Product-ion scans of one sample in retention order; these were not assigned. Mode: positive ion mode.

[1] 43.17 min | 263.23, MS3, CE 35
#peak_mz  I(rel)
115.94  999
120.11  345
200.12  33
245.79  26
246.40  102

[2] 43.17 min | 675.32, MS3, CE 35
#peak_mz  I(rel)
243.19  278
261.13  244
287.12  228
305.14  290
349.23  242
371.26  227
375.24  293
419.28  364
437.17  236
483.39  246
499.30  268
524.93  247
587.41  999
631.33  646

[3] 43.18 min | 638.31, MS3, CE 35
#peak_mz  I(rel)
375.64  999
382.64  131
464.23  354
482.15  237
531.35  330
611.46  235

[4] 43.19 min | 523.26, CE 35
#peak_mz  I(rel)
232.92  32
245.07  44
261.07  144
263.13  278
360.14  58
408.19  999
426.30  24

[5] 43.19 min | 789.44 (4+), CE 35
#peak_mz  I(rel)
743.25  612
762.84  999
850.37  587
883.47  251
887.99  280
928.60  617
929.46  248
953.77  196
1941.91  182
1968.87  327
1974.12  336
1975.25  172
1981.15  227
1997.49  355

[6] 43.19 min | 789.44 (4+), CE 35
#peak_mz  I(rel)
607.28  93
736.65  85
743.17  94
762.99  115
850.45  999
883.49  269
928.60  74
1842.08  100
1957.52  400
1959.32  269
1976.67  120
1983.30  126
1992.47  114
1996.92  109

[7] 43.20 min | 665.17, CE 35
#peak_mz  I(rel)
255.06  999
503.17  198
650.16  26

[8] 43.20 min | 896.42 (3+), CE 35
#peak_mz  I(rel)
1067.17  204
1212.82  115
1894.19  152
1947.25  607
1958.02  123
1964.33  112
1968.24  377
1983.06  265
1984.78  490
1987.50  228
1989.55  362
1990.47  145
1996.66  999
1998.01  740

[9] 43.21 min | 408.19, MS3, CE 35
#peak_mz  I(rel)
119.94  197
233.03  175
245.06  157
261.05  999
261.66  30
310.85  22
339.37  120
361.97  21
362.58  27
380.22  54
390.32  31
391.28  55

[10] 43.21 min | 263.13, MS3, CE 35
#peak_mz  I(rel)
115.98  999
120.00  289
157.09  24
246.29  27

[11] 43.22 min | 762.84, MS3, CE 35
#peak_mz  I(rel)
363.22  74
371.08  291
375.06  297
433.57  76
473.45  369
516.43  665
559.38  359
584.70  156
595.10  64
702.74  105
736.64  999
740.64  439
749.01  35

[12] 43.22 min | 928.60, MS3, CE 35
#peak_mz  I(rel)
414.88  36
610.65  321
782.45  82
783.94  132
827.27  329
834.58  999
862.18  52
864.69  87
871.13  64
876.05  631
878.11  60
880.74  181
895.64  440
906.92  795

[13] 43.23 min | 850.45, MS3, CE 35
#peak_mz  I(rel)
266.06  173
455.35  141
491.52  109
509.56  213
566.12  83
746.77  230
755.52  163
791.57  72
795.55  999
796.28  179
807.77  372
818.03  149
819.80  147
839.70  136

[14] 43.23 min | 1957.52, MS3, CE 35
#peak_mz  I(rel)
1697.93  23
1859.30  41
1883.99  41
1898.73  105
1901.50  23
1904.99  101
1908.01  58
1935.87  55
1936.68  36
1942.05  158
1943.35  22
1947.12  23
1950.15  108
1953.85  999

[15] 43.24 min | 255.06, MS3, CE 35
#peak_mz  I(rel)
136.95  410
145.05  136
156.93  166
181.18  79
185.15  62
199.09  999
211.22  28
213.06  33
227.14  412
237.07  367
255.09  102

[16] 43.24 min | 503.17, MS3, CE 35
#peak_mz  I(rel)
199.21  25
255.10  999
255.70  25
484.94  24

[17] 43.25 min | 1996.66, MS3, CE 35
#peak_mz  I(rel)
1875.75  46
1888.72  59
1932.61  75
1942.85  61
1953.92  430
1956.69  999
1957.29  45
1970.83  145
1974.81  93
1975.55  205
1981.54  49
1984.65  771
1988.93  90
1993.04  70

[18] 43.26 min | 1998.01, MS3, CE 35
#peak_mz  I(rel)
1894.62  133
1924.23  79
1936.96  88
1950.47  381
1962.80  93
1965.36  147
1977.54  160
1978.41  187
1980.46  343
1982.48  150
1988.11  129
1989.70  422
1992.51  148
1994.12  999

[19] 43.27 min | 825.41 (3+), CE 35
#peak_mz  I(rel)
643.51  108
693.28  102
742.32  105
748.31  318
775.27  143
781.38  718
923.31  104
1048.33  537
1121.84  999
1122.67  106
1943.23  191
1969.95  558
1988.11  157
1992.37  146

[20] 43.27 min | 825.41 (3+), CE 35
#peak_mz  I(rel)
742.25  145
748.22  448
771.79  93
775.15  272
781.28  860
815.15  92
923.21  125
966.84  104
1048.25  484
1121.75  999
1954.45  94
1964.35  211
1967.50  139
1978.13  123

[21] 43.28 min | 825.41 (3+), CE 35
#peak_mz  I(rel)
748.34  500
775.51  155
781.47  999
923.36  113
1048.40  551
1121.56  333
1122.29  882
1874.48  315
1963.92  122
1976.55  125
1990.71  162
1992.92  170
1996.51  115
1997.29  117

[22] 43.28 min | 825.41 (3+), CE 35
#peak_mz  I(rel)
643.64  101
748.10  285
748.70  300
775.41  230
781.33  710
781.94  278
923.34  120
966.83  143
1048.37  487
1049.27  149
1121.94  999
1122.75  384
1971.16  125
1986.72  223

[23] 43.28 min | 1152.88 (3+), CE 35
#peak_mz  I(rel)
1108.68  581
1114.45  377
1671.23  757
1671.96  284
1916.77  999
1941.95  296
1960.66  247
1968.87  400
1972.83  470
1974.89  393
1983.97  766
1990.22  781
1991.94  899
1997.37  328

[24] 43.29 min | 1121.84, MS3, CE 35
#peak_mz  I(rel)
945.54  452
957.76  795
958.67  531
991.00  536
999.75  702
1013.73  416
1021.72  436
1040.03  655
1048.08  999
1048.82  514
1070.79  445
1095.07  774
1103.87  714
1104.61  554

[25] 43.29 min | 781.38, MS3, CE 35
#peak_mz  I(rel)
513.81  399
643.11  470
645.33  342
727.29  339
731.76  428
734.43  353
736.13  518
742.36  582
748.22  296
752.32  316
760.36  398
766.43  999
769.21  579
769.90  528

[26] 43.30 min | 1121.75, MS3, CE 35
#peak_mz  I(rel)
878.45  485
945.24  626
957.58  416
974.17  360
981.33  433
983.46  411
985.38  999
991.18  444
995.39  541
996.82  918
999.69  563
1065.60  626
1094.26  429
1103.75  858

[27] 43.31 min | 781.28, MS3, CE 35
#peak_mz  I(rel)
499.47  463
635.07  469
643.34  485
693.20  354
694.52  342
705.81  830
710.44  759
713.58  636
737.74  335
748.68  607
751.16  999
763.64  488
769.41  608
771.63  415

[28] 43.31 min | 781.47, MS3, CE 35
#peak_mz  I(rel)
529.20  256
579.42  262
586.83  420
642.45  222
643.61  259
699.03  225
726.20  240
732.01  257
737.71  283
742.13  229
743.42  999
748.67  311
763.37  238
769.45  686

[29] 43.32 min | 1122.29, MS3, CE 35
#peak_mz  I(rel)
735.70  263
869.09  253
909.61  347
923.42  572
952.45  481
957.41  435
971.07  370
974.35  265
982.70  293
1048.55  635
1099.86  329
1103.84  999
1104.55  776
1107.68  313

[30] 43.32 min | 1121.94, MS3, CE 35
#peak_mz  I(rel)
798.44  141
850.45  127
923.71  144
940.73  189
957.29  453
958.06  192
958.68  149
982.30  125
999.59  160
1013.97  140
1040.44  309
1070.07  133
1104.17  999
1108.05  312

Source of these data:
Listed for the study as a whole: food metagenome, blank sample
Instrument: LTQ-FT (Thermo Fisher Scientific)
Run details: organism: food metagenome; food: Pork hum
Study: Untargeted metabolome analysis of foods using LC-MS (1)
